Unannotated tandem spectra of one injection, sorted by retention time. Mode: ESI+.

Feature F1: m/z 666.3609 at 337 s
m/z, norm. int.
666.361, 1.00
663.365, 0.01
648.355, 0.01
646.317, 0.01
603.293, 0.01
580.317, 0.01
577.338, 0.01
576.343, 0.01
576.286, 0.01
560.056, 0.01
559.352, 0.01
547.396, 0.01
514.348, 0.01
499.284, 0.01
476.805, 0.01
440.324, 0.01
431.271, 0.01
430.297, 0.01
414.269, 0.01
413.271, 0.01
412.282, 0.01
337.254, 0.01
279.155, 0.01
277.089, 0.03
276.087, 0.16
273.108, 0.01
239.180, 0.01
232.063, 0.01
231.067, 0.02
230.078, 0.01
205.102, 0.01
188.071, 0.02
159.094, 0.05
132.102, 0.01
114.074, 0.01
84.077, 0.01

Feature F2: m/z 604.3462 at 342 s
m/z, norm. int.
604.346, 1.00
602.381, 0.01
601.378, 0.03
586.330, 0.01
585.387, 0.01
584.367, 0.02
544.342, 0.01
513.380, 0.01
495.373, 0.01
488.328, 0.02
487.323, 0.04
486.319, 0.09
468.324, 0.01
450.292, 0.01
449.286, 0.05
433.285, 0.01
432.283, 0.05
431.279, 0.11
413.271, 0.01
321.252, 0.01
228.099, 0.03
215.073, 0.01
214.071, 0.07
197.062, 0.01
196.060, 0.12
182.095, 0.02
168.067, 0.02
156.077, 0.01
152.068, 0.01
138.069, 0.01

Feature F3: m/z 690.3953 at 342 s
m/z, norm. int.
690.401, 0.02
626.325, 0.03
301.125, 0.13
300.121, 1.00
282.111, 0.02
255.119, 0.05
254.117, 0.25
254.078, 0.03
228.100, 0.11
210.123, 0.03
210.088, 0.03
183.098, 0.02
182.095, 0.13
164.085, 0.02
136.052, 0.03

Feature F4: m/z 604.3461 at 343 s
m/z, norm. int.
604.345, 1.00
602.387, 0.01
601.376, 0.01
586.323, 0.01
584.367, 0.02
566.362, 0.01
558.309, 0.01
545.363, 0.01
544.364, 0.02
488.333, 0.01
487.324, 0.02
486.318, 0.11
450.295, 0.02
449.288, 0.05
433.281, 0.01
432.283, 0.03
431.278, 0.17
414.280, 0.01
413.275, 0.02
228.096, 0.01
215.076, 0.01
214.071, 0.08
199.151, 0.01
197.061, 0.02
196.060, 0.14
174.077, 0.01
168.062, 0.01
152.070, 0.01
146.084, 0.01

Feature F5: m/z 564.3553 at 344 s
m/z, norm. int.
562.350, 1.00
543.392, 0.03
504.383, 0.02
442.303, 0.02
396.293, 0.05
355.267, 0.07
338.258, 0.07
337.259, 0.10
320.244, 0.05
319.246, 0.03
295.246, 0.03
238.172, 0.03
229.159, 0.03
227.186, 0.03
201.170, 0.02
198.080, 0.03
189.075, 0.02
188.070, 0.17
185.139, 0.02
174.077, 0.08
161.135, 0.02
157.105, 0.02
147.117, 0.02
147.090, 0.03
146.082, 0.10
146.049, 0.08
136.083, 0.04
132.105, 0.03
131.083, 0.03
109.101, 0.03
105.070, 0.03
100.038, 0.12

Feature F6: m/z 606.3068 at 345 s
m/z, norm. int.
606.306, 1.00
604.345, 0.38
603.364, 0.02
589.300, 0.01
588.299, 0.02
586.326, 0.01
545.366, 0.01
544.364, 0.03
490.273, 0.01
489.283, 0.05
488.283, 0.13
487.323, 0.02
486.321, 0.05
465.260, 0.01
450.284, 0.01
449.292, 0.03
447.252, 0.01
432.283, 0.03
431.277, 0.11
414.275, 0.02
413.267, 0.08
337.256, 0.01
217.036, 0.01
216.033, 0.09
214.073, 0.04
202.075, 0.02
196.059, 0.06
182.096, 0.01
182.046, 0.01
174.077, 0.01
159.117, 0.01
148.044, 0.01
130.051, 0.01

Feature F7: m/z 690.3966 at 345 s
m/z, norm. int.
690.393, 0.34
687.407, 0.06
673.384, 0.07
672.394, 0.08
628.283, 0.14
618.378, 0.04
600.377, 0.05
599.362, 0.17
583.355, 0.26
582.358, 0.36
564.342, 0.07
536.342, 0.08
510.320, 0.06
481.342, 0.05
465.329, 0.05
355.265, 0.05
337.257, 0.14
301.125, 0.10
300.121, 0.82
281.228, 0.05
280.120, 0.08
256.134, 0.06
254.115, 0.28
229.100, 0.08
228.101, 1.00
185.135, 0.05
183.098, 0.06
182.095, 0.53
182.056, 0.08
175.152, 0.05
165.053, 0.05
161.134, 0.08
156.078, 0.17
138.101, 0.11
136.076, 0.05
110.071, 0.17

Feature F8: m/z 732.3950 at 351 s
m/z, norm. int.
730.420, 0.14
697.375, 0.05
696.367, 0.14
679.362, 0.07
678.361, 0.12
526.353, 0.11
424.156, 0.04
355.263, 0.10
343.125, 0.18
342.121, 1.00
337.254, 0.39
319.245, 0.07
298.121, 0.08
297.119, 0.11
296.117, 0.84
270.103, 0.10
263.185, 0.04
255.174, 0.04
252.122, 0.08
227.184, 0.05
225.100, 0.08
224.095, 0.26
223.148, 0.04
213.170, 0.04
192.106, 0.16
185.133, 0.06
182.087, 0.07
175.151, 0.05
173.133, 0.06
163.077, 0.06
161.136, 0.06
159.119, 0.05
157.104, 0.03
147.117, 0.05
137.062, 0.03
135.044, 0.05

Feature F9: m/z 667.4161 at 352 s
m/z, norm. int.
277.141, 0.07
259.132, 0.11
232.105, 0.03
231.101, 0.21
187.108, 0.05
185.098, 0.02
143.090, 0.09
142.087, 1.00
114.055, 0.03
98.097, 0.02

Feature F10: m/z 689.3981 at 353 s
m/z, norm. int.
689.398, 0.24
600.371, 0.06
599.367, 0.07
598.380, 0.04
412.287, 0.06
394.208, 0.02
301.131, 0.03
300.127, 0.18
299.125, 1.00
281.112, 0.05
259.128, 0.02
253.118, 0.07
210.076, 0.05
181.097, 0.03
84.079, 0.02

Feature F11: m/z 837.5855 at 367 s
m/z, norm. int.
465.304, 0.02
464.308, 0.04
463.304, 0.21
447.302, 0.04
446.298, 0.27
445.296, 1.00
433.289, 0.02
369.281, 0.03

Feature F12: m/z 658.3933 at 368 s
m/z, norm. int.
622.369, 0.06
605.358, 0.04
604.361, 0.03
464.309, 0.03
463.299, 0.04
446.301, 0.04
445.292, 0.26
369.282, 0.04
364.190, 0.03
356.264, 0.03
355.263, 0.07
350.165, 0.03
338.261, 0.08
337.255, 0.16
319.245, 0.07
283.208, 0.03
270.137, 0.03
269.124, 0.20
268.121, 1.00
252.096, 0.03
251.094, 0.08
234.078, 0.02
227.179, 0.05
213.162, 0.03
209.101, 0.06
208.100, 0.65
189.126, 0.03
179.072, 0.08
164.110, 0.03
162.136, 0.03
159.122, 0.03
155.084, 0.03
146.050, 0.03
136.078, 0.03
119.083, 0.04
81.069, 0.04

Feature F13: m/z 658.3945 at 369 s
m/z, norm. int.
622.367, 0.03
604.360, 0.06
463.309, 0.02
446.297, 0.03
445.293, 0.15
355.268, 0.05
350.160, 0.03
337.255, 0.17
320.250, 0.03
319.244, 0.05
309.262, 0.04
286.128, 0.03
271.072, 0.04
270.208, 0.03
270.133, 0.05
269.125, 0.16
268.121, 1.00
251.092, 0.11
234.072, 0.03
227.084, 0.03
219.067, 0.02
210.102, 0.04
209.104, 0.11
208.099, 0.66
199.149, 0.02
187.113, 0.02
185.134, 0.02
180.072, 0.03
179.073, 0.06
175.112, 0.03
161.132, 0.03
159.118, 0.06
149.098, 0.02
147.046, 0.02
137.060, 0.04
107.086, 0.02

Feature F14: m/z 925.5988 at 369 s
m/z, norm. int.
856.619, 0.03
558.381, 0.04
523.317, 0.03
522.315, 0.14
521.310, 0.49
519.343, 0.02
505.305, 0.09
505.252, 0.02
504.302, 0.30
503.298, 1.00
501.335, 0.05
484.299, 0.02
483.327, 0.02
463.304, 0.09
446.297, 0.11
445.295, 0.44
414.272, 0.05
413.268, 0.17
387.294, 0.02
373.278, 0.04
355.265, 0.05
337.257, 0.05
319.241, 0.02
130.050, 0.02
80.947, 0.03

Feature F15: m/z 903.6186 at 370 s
m/z, norm. int.
873.628, 0.05
855.619, 0.09
837.617, 0.04
697.967, 0.05
680.387, 0.04
470.288, 0.04
445.292, 0.08
405.310, 0.04
389.303, 0.04
388.297, 0.25
387.292, 0.83
374.277, 0.15
373.276, 0.46
371.289, 0.08
370.286, 0.26
369.282, 1.00
366.112, 0.04
357.274, 0.05
356.269, 0.15
355.265, 0.67
338.259, 0.11
337.255, 0.22
327.235, 0.04
319.242, 0.12
309.251, 0.04
306.056, 0.04
235.173, 0.06
233.157, 0.04
209.162, 0.05
207.142, 0.08
195.141, 0.05
185.137, 0.04
181.131, 0.06
164.079, 0.04
161.137, 0.12
159.118, 0.06

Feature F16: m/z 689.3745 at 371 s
m/z, norm. int.
689.373, 0.15
687.427, 0.03
643.307, 0.03
642.302, 0.04
601.359, 0.02
599.349, 0.04
555.352, 0.02
431.278, 0.03
413.266, 0.06
412.287, 0.04
301.105, 0.03
300.105, 0.12
299.103, 1.00
210.057, 0.07

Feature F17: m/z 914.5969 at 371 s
m/z, norm. int.
911.667, 0.04
910.658, 0.06
910.594, 0.04
893.658, 0.03
892.632, 0.03
875.643, 0.05
874.633, 0.05
857.634, 0.04
856.625, 0.09
839.634, 0.03
838.614, 0.03
525.328, 0.03
524.321, 0.05
520.381, 0.03
507.315, 0.08
506.314, 0.24
502.373, 0.05
501.368, 0.05
490.310, 0.05
489.306, 0.31
488.302, 1.00
471.292, 0.14
470.291, 0.41
452.279, 0.04
439.340, 0.03
413.266, 0.03
373.279, 0.05
356.271, 0.04
355.266, 0.18
338.260, 0.03
337.257, 0.20
319.246, 0.03
161.133, 0.05
135.050, 0.03
134.046, 0.47
84.079, 0.05

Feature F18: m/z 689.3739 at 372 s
m/z, norm. int.
689.368, 0.20
687.432, 0.04
643.298, 0.06
642.305, 0.05
600.348, 0.04
599.342, 0.05
526.348, 0.03
512.336, 0.05
431.275, 0.04
413.265, 0.04
412.282, 0.03
355.266, 0.05
320.250, 0.02
301.105, 0.04
300.113, 0.17
299.103, 1.00
256.131, 0.03
254.114, 0.04
253.099, 0.05
228.100, 0.03
210.053, 0.09
182.095, 0.03
182.061, 0.03
181.073, 0.03
176.155, 0.02
87.976, 0.02

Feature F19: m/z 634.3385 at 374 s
m/z, norm. int.
634.339, 0.15
545.313, 0.03
544.304, 0.07
432.283, 0.05
431.278, 0.17
414.272, 0.08
413.268, 0.25
412.283, 0.08
246.064, 0.04
245.067, 0.15
244.064, 1.00
155.016, 0.15
127.017, 0.02

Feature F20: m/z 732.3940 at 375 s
m/z, norm. int.
355.268, 0.09
342.120, 0.10
338.260, 0.04
337.256, 0.20
325.115, 0.03
324.109, 0.07
319.245, 0.06
297.118, 0.14
297.082, 0.03
296.116, 1.00
296.082, 0.08
278.072, 0.02
252.125, 0.09
252.090, 0.03
251.078, 0.02
250.073, 0.16
225.096, 0.02
224.094, 0.29
224.062, 0.03
206.084, 0.12
180.104, 0.03
179.054, 0.03
178.052, 0.17
161.134, 0.02
159.119, 0.03
152.072, 0.03
135.044, 0.04

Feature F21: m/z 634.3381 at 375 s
m/z, norm. int.
634.337, 0.24
545.310, 0.03
544.306, 0.15
432.281, 0.03
431.279, 0.13
414.275, 0.07
413.269, 0.21
412.283, 0.09
246.062, 0.02
245.069, 0.11
244.064, 1.00
156.019, 0.02
155.016, 0.07
127.019, 0.05

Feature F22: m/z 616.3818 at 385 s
m/z, norm. int.
616.380, 0.12
528.359, 0.05
527.356, 0.37
526.352, 1.00
477.996, 0.02
395.259, 0.04
394.275, 0.04
337.254, 0.03
228.102, 0.04

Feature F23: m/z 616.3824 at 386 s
m/z, norm. int.
616.381, 0.12
558.016, 0.02
540.006, 0.07
528.357, 0.05
527.355, 0.37
526.353, 1.00
413.265, 0.03
395.260, 0.05
394.274, 0.02
355.267, 0.02
338.260, 0.03
337.253, 0.03
228.101, 0.02
222.085, 0.03
176.078, 0.02

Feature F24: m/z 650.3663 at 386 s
m/z, norm. int.
650.366, 0.15
648.346, 0.03
647.458, 0.02
562.341, 0.07
561.337, 0.41
560.335, 1.00
413.275, 0.05
412.287, 0.03
395.257, 0.04
260.091, 0.10
259.131, 0.02
244.136, 0.03
188.070, 0.07
159.120, 0.02
159.092, 0.02
143.091, 0.02
142.087, 0.15

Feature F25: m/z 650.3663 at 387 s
m/z, norm. int.
650.370, 0.14
647.446, 0.06
562.343, 0.06
561.337, 0.48
560.337, 1.00
455.311, 0.04
437.298, 0.05
427.800, 0.04
424.287, 0.07
414.279, 0.07
413.269, 0.09
396.265, 0.04
395.258, 0.10
394.272, 0.05
391.284, 0.04
355.269, 0.09
338.255, 0.07
337.255, 0.11
309.256, 0.04
269.181, 0.04
260.094, 0.06
259.132, 0.06
244.134, 0.05
229.109, 0.07
213.099, 0.05
205.097, 0.10
201.166, 0.05
189.167, 0.05
188.072, 0.23
182.091, 0.06
181.090, 0.07
161.138, 0.06
159.094, 0.09
142.087, 0.24
132.083, 0.07
121.101, 0.08

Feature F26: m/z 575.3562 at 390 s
m/z, norm. int.
575.358, 0.64
573.378, 1.00
485.321, 0.02
355.262, 0.03
159.119, 0.03
120.082, 0.04

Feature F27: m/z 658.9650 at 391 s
m/z, norm. int.
614.442, 0.08
604.932, 0.08
596.920, 0.08
596.430, 0.13
595.925, 0.14
586.919, 0.07
576.324, 0.06
572.930, 0.06
501.330, 0.10
485.328, 0.09
484.326, 0.28
483.322, 0.79
466.319, 0.15
465.313, 0.38
427.809, 0.08
419.792, 0.06
419.301, 0.20
418.802, 0.15
410.796, 0.09
410.291, 0.11
409.795, 0.16
373.296, 0.24
372.294, 1.00
356.271, 0.11
355.266, 0.30
354.285, 0.21
339.267, 0.06
338.256, 0.23
337.254, 0.31
319.244, 0.21
233.163, 0.12
191.145, 0.10
161.132, 0.07
159.118, 0.08
156.102, 0.18
111.055, 0.07

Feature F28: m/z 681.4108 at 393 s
m/z, norm. int.
679.327, 0.03
678.326, 0.03
588.293, 0.04
483.327, 0.07
466.317, 0.04
465.310, 0.06
373.275, 0.04
372.289, 0.05
356.267, 0.05
355.266, 0.13
338.261, 0.05
337.254, 0.29
320.247, 0.06
319.243, 0.04
309.264, 0.04
292.140, 0.05
291.136, 0.39
277.198, 0.04
259.110, 0.17
246.096, 0.03
245.094, 0.32
232.119, 0.19
231.116, 1.00
219.136, 0.07
204.102, 0.04
203.088, 0.07
202.089, 0.26
201.166, 0.03
185.071, 0.08
170.061, 0.04
161.135, 0.05
160.078, 0.04
159.120, 0.05
123.123, 0.04
117.070, 0.03
111.054, 0.07

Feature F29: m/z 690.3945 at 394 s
m/z, norm. int.
646.407, 0.04
401.314, 0.05
383.297, 0.09
372.291, 0.02
355.264, 0.06
337.254, 0.08
319.240, 0.03
272.090, 0.08
242.111, 0.02
241.198, 0.02
229.105, 0.08
228.100, 1.00
217.160, 0.02
199.151, 0.07
183.095, 0.03
182.095, 0.45
182.060, 0.10
173.136, 0.02
161.133, 0.07
159.118, 0.09
149.133, 0.02
145.103, 0.02
136.051, 0.07
135.116, 0.02
110.073, 0.05

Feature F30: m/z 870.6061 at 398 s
m/z, norm. int.
836.592, 0.02
835.589, 0.06
834.581, 0.08
816.574, 0.04
463.330, 0.03
462.321, 0.09
447.314, 0.03
446.320, 0.06
445.316, 0.25
444.313, 1.00
430.303, 0.02
429.302, 0.05
427.306, 0.10
426.303, 0.38
414.302, 0.02
398.307, 0.02
373.275, 0.09
356.268, 0.04
355.265, 0.19
338.259, 0.06
337.254, 0.27
320.244, 0.02
319.246, 0.07
187.151, 0.02
175.151, 0.02
172.098, 0.03
161.134, 0.05
90.054, 0.19

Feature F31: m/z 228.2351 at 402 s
m/z, norm. int.
228.234, 1.00
213.167, 0.02
201.102, 0.03
184.203, 0.04
172.180, 0.03
161.136, 0.03
150.094, 0.03
130.128, 0.04
124.087, 0.03
116.103, 0.03
111.116, 0.02
108.052, 0.03
102.090, 0.14
95.088, 0.03
91.052, 0.04
88.074, 0.10
84.081, 0.03
83.047, 0.03
79.050, 0.02

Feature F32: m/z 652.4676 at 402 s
m/z, norm. int.
608.451, 0.07
607.435, 0.07
488.354, 0.20
487.357, 0.55
470.350, 0.14
469.341, 0.20
430.817, 0.07
430.322, 0.07
424.326, 0.08
421.809, 0.31
421.310, 0.68
413.313, 0.11
412.809, 0.41
412.305, 0.55
406.803, 0.08
406.308, 0.11
403.801, 0.21
403.301, 0.42
398.309, 0.15
397.299, 0.09
374.281, 0.18
373.278, 0.54
356.270, 0.19
355.267, 1.00
339.253, 0.09
338.254, 0.10
337.255, 0.42
319.246, 0.11
316.227, 0.08
276.197, 0.07
235.177, 0.19
213.165, 0.11
199.152, 0.11
161.132, 0.22
159.118, 0.17
147.120, 0.10

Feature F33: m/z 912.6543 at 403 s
m/z, norm. int.
912.650, 0.02
909.582, 0.02
908.579, 0.03
877.634, 0.02
876.634, 0.06
859.622, 0.04
858.619, 0.05
840.614, 0.02
504.371, 0.05
488.369, 0.06
487.362, 0.32
486.359, 1.00
470.346, 0.02
469.350, 0.16
468.348, 0.44
441.358, 0.03
440.356, 0.12
374.276, 0.04
373.276, 0.12
356.273, 0.04
355.267, 0.23
338.260, 0.06
337.256, 0.23
319.245, 0.06
214.147, 0.02
175.151, 0.02
161.134, 0.03
159.116, 0.02
132.103, 0.39
86.095, 0.15

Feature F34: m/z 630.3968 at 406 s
m/z, norm. int.
630.394, 0.15
628.431, 0.06
627.329, 0.04
587.422, 0.07
586.403, 0.19
542.377, 0.06
541.371, 0.47
540.366, 1.00
518.387, 0.03
514.382, 0.08
513.374, 0.11
513.310, 0.03
512.376, 0.25
511.354, 0.03
498.878, 0.04
490.399, 0.12
417.304, 0.03
412.285, 0.14
411.280, 0.07
396.245, 0.10
376.253, 0.07
375.255, 0.06
358.245, 0.11
357.243, 0.20
355.279, 0.05
354.276, 0.04
336.275, 0.07
320.275, 0.04
288.167, 0.03
210.074, 0.06
163.145, 0.03
147.121, 0.04
137.098, 0.03
130.095, 0.04
129.094, 0.10
105.068, 0.03

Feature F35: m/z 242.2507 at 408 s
m/z, norm. int.
242.252, 1.00
230.085, 0.04
187.114, 0.06
186.186, 0.06
181.166, 0.10
172.173, 0.04
158.151, 0.06
116.108, 0.05
102.091, 0.17
100.074, 0.10
99.081, 0.06
93.069, 0.06
88.073, 0.28
81.065, 0.05

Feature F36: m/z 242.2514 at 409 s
m/z, norm. int.
242.252, 1.00
205.191, 0.04
200.209, 0.03
172.175, 0.06
167.993, 0.04
144.137, 0.04
143.036, 0.04
123.080, 0.04
121.065, 0.06
116.105, 0.05
102.091, 0.30
97.094, 0.04
97.064, 0.09
95.087, 0.06
93.069, 0.03
88.074, 0.12
83.083, 0.08
75.021, 0.03

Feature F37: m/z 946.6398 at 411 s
m/z, norm. int.
912.624, 0.03
911.623, 0.06
910.622, 0.06
893.610, 0.03
892.609, 0.04
540.359, 0.03
539.354, 0.05
538.352, 0.11
522.352, 0.04
521.347, 0.23
520.344, 0.75
504.325, 0.02
503.341, 0.10
502.333, 0.23
490.331, 0.02
475.346, 0.03
474.332, 0.04
444.316, 0.02
374.276, 0.02
373.274, 0.05
356.271, 0.02
355.266, 0.15
338.257, 0.05
337.256, 0.14
319.245, 0.04
167.091, 0.09
166.088, 1.00
164.078, 0.02
159.118, 0.02
147.118, 0.02
121.086, 0.03
120.081, 0.21

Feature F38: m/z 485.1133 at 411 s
m/z, norm. int.
485.113, 1.00
482.298, 0.03
472.340, 0.03
470.169, 0.04
437.272, 0.02
431.162, 0.02
429.324, 0.03
423.239, 0.02
403.330, 0.03
387.754, 0.04
302.068, 0.03
301.071, 0.03
285.008, 0.03
284.277, 0.02
283.270, 0.04
266.153, 0.03
255.227, 0.05
236.129, 0.02
229.242, 0.03
228.240, 0.06
227.051, 0.04
223.160, 0.02
213.168, 0.02
204.164, 0.02
199.151, 0.03
196.070, 0.02
184.074, 0.02
182.095, 0.02
173.136, 0.02
155.084, 0.02
145.098, 0.02
135.116, 0.02
131.051, 0.03
115.082, 0.03
97.070, 0.04
86.028, 0.02

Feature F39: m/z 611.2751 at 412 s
m/z, norm. int.
611.276, 0.80
609.339, 1.00
608.326, 0.10
579.239, 0.18
539.276, 0.07
522.293, 0.06
472.310, 0.07
468.338, 0.06
427.284, 0.12
395.125, 0.06
394.106, 0.05
393.108, 0.42
377.080, 0.11
362.087, 0.07
361.081, 0.07
359.125, 0.06
355.063, 0.07
334.135, 0.07
321.077, 0.07
320.072, 0.17
319.943, 0.06
319.072, 0.54
309.261, 0.10
298.217, 0.05
241.194, 0.05
237.143, 0.06
235.177, 0.07
223.060, 0.07
211.008, 0.06
207.142, 0.09
206.135, 0.05
188.052, 0.07
168.100, 0.08
153.100, 0.05
144.098, 0.06
124.080, 0.08

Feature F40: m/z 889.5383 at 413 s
m/z, norm. int.
847.532, 0.06
845.536, 0.20
844.532, 0.67
843.533, 1.00
822.573, 0.05
821.549, 0.08
814.539, 0.05
645.577, 0.05
609.943, 0.05
560.353, 0.05
491.296, 0.05
488.248, 0.06
470.335, 0.07
459.325, 0.05
458.336, 0.07
384.268, 0.06
383.303, 0.12
383.258, 0.07
379.245, 0.07
379.167, 0.05
373.275, 0.24
372.298, 0.08
369.283, 0.05
359.021, 0.07
356.273, 0.19
355.267, 0.38
337.253, 0.15
301.057, 0.05
299.062, 0.06
287.005, 0.07
212.169, 0.06
209.083, 0.05
192.102, 0.05
173.122, 0.05
129.063, 0.05
81.067, 0.05

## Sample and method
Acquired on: maXis
Run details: run type: standard; method: maXis Q-ToF LC-MS/MS; material: synthetic conjugated bile acid mixture (bile acids CA, CDCA, DCA, HDCA, UDCA, muricholic acids with amino acids)
Dataset: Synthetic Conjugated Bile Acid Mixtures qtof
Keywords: bile acids, synthesis, standards
